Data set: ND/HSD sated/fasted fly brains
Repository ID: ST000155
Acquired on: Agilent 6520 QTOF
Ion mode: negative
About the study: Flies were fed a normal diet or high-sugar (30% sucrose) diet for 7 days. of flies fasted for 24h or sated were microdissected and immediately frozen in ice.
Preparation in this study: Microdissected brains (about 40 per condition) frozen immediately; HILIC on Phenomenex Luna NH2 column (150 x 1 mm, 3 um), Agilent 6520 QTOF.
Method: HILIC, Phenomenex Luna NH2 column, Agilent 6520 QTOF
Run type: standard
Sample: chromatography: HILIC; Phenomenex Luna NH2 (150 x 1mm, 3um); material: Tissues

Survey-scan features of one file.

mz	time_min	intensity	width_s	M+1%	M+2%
629.754	26.18	5.2e2	6	-	-
654.742	26.20	5.5e2	21	-	-
390.961	26.20	5.2e2	51	-	-
433.832	26.20	5.1e2	42	-	-
116.963	26.22	9.1e2	82	-	-
518.852	26.23	6.9e2	9	-	-
613.783	26.23	6.4e2	64	-	-
339.896	26.23	6.2e2	19	-	-
458.828	26.25	9.4e2	57	-	-
508.807	26.25	5.7e2	25	-	-
248.970	26.27	5.9e2	22	-	-
656.796	26.28	6.7e2	10	-	-
252.921	26.28	6.6e2	14	-	-
518.847	26.30	8.8e2	64	-	-
551.765	26.30	8.0e2	8	-	-
440.871	26.30	7.9e2	36	-	-
117.002	26.30	5.0e2	12	-	-
672.748	26.32	8.1e2	53	-	-
656.785	26.32	7.2e2	57	-	-
551.793	26.32	7.1e2	15	-	-
1015.985	26.32	6.1e2	98	-	-
209.068	26.32	5.2e2	12	-	-
330.903	26.33	1.2e3	43	-	-
208.071	26.33	9.5e2	28	-	-
537.812	26.33	5.5e2	10	-	-
198.999	26.33	5.5e2	11	-	-
254.909	26.33	5.3e2	6	-	-
296.884	26.33	5.1e2	9	-	-
533.812	26.35	1.1e3	133	-	-
285.097	26.37	8.2e2	21	-	-
233.060	26.37	7.5e2	26	-	-
565.949	26.37	7.1e2	11	-	-
547.941	26.37	7.1e2	12	-	-
416.870	26.37	6.7e2	33	-	-
1000.924	26.38	1.2e3	20	-	-
506.989	26.38	1.1e3	13	-	-
253.020	26.38	1.1e3	17	-	-
455.835	26.38	8.6e2	99	-	-
547.948	26.38	6.2e2	14	-	-
211.924	26.38	6.0e2	17	-	-
